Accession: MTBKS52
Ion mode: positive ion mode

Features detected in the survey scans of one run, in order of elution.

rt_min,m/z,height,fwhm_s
7.50,112.020,3.2e1,6
7.51,115.968,1.4e1,6
7.51,171.996,1.3e1,6
7.51,184.984,9.1e0,6
7.52,159.970,1.4e1,7
7.55,149.132,3.3e1,5
7.56,159.120,1.6e1,6
7.56,716.432,1.3e1,4
7.57,117.965,1.1e1,2
7.57,110.522,4.1e0,4
7.58,362.295,1.7e1,3
7.58,137.990,5.9e0,5
7.59,278.217,1.3e1,3
7.59,151.111,6.1e0,4
7.60,236.936,9.1e0,8
7.60,391.302,3.0e0,3
7.61,139.994,1.2e1,3
7.61,169.981,1.2e1,3
7.62,114.972,1.1e1,5
7.63,154.987,1.8e1,4
7.63,135.121,1.1e1,7
7.64,114.963,7.1e0,5
7.64,598.324,3.5e1,4
7.64,239.069,1.1e1,5
7.65,599.322,2.2e1,5
7.65,135.116,1.0e1,6
7.65,145.928,9.1e0,6
7.65,137.996,6.7e0,3
7.67,271.084,2.7e1,7
7.67,366.156,2.1e1,3
7.67,133.102,1.4e1,5
7.67,137.133,1.4e1,6
7.67,121.104,1.2e1,3
7.67,117.933,8.1e0,4
7.67,485.238,6.1e0,6
7.68,149.132,1.1e1,5
7.68,270.092,1.0e1,2
7.68,105.071,7.1e0,4
7.68,100.960,3.0e0,4
7.68,151.156,2.0e0,4
7.69,110.019,2.3e1,11
7.69,142.981,5.0e0,4
7.69,140.956,4.1e0,4
7.69,275.072,2.0e0,5
7.70,718.274,2.0e0,3
7.70,162.134,1.1e1,3
7.71,158.004,1.7e1,5
7.71,139.993,1.5e1,7
7.71,280.091,8.1e0,4
7.71,100.015,7.8e0,5
7.74,130.010,9.1e0,4
7.75,101.967,3.0e0,6
7.75,297.109,7.4e0,4
7.75,142.992,4.1e0,4
7.76,102.128,3.0e0,5
7.76,254.920,3.0e0,3
7.76,109.520,3.0e0,3
7.77,111.521,1.2e1,8
7.77,102.099,4.1e0,5
7.78,115.971,1.8e1,2
7.78,126.960,1.0e1,5
7.78,195.911,4.1e0,4
7.78,201.003,3.0e0,4
7.79,169.983,1.5e1,9
7.80,304.884,4.1e0,5
7.80,108.961,2.0e0,3
7.81,114.970,1.2e1,6
7.81,158.006,1.2e1,3
7.81,112.516,6.1e0,3
7.82,111.981,1.8e1,4
7.82,140.962,5.4e0,4
7.83,258.885,9.1e0,6
7.83,113.013,6.1e0,4
7.85,112.959,1.1e1,8
7.85,111.519,1.0e1,15
7.85,179.151,4.1e0,4
7.86,117.964,9.1e0,7
7.86,171.999,1.1e1,3
7.86,684.263,2.0e0,3
7.87,549.315,2.9e1,6
7.87,130.002,7.4e0,5
7.87,112.513,7.1e0,4
7.87,101.014,3.0e0,4
7.89,159.965,1.2e1,4
7.90,102.128,5.1e0,5
7.91,146.978,4.1e0,5
7.91,101.510,4.1e0,4
7.91,158.005,2.3e1,6
7.92,100.015,8.1e0,7
7.92,112.519,5.9e0,5
7.93,241.890,1.7e1,3
7.93,299.251,3.0e0,4
7.94,111.524,1.2e1,7
7.95,171.994,1.6e1,7
7.97,100.510,1.7e1,21
8.00,159.965,1.6e1,4
8.01,117.960,1.2e1,7
8.01,208.947,5.1e0,4
8.01,173.011,3.0e0,5
8.02,115.970,1.5e1,5
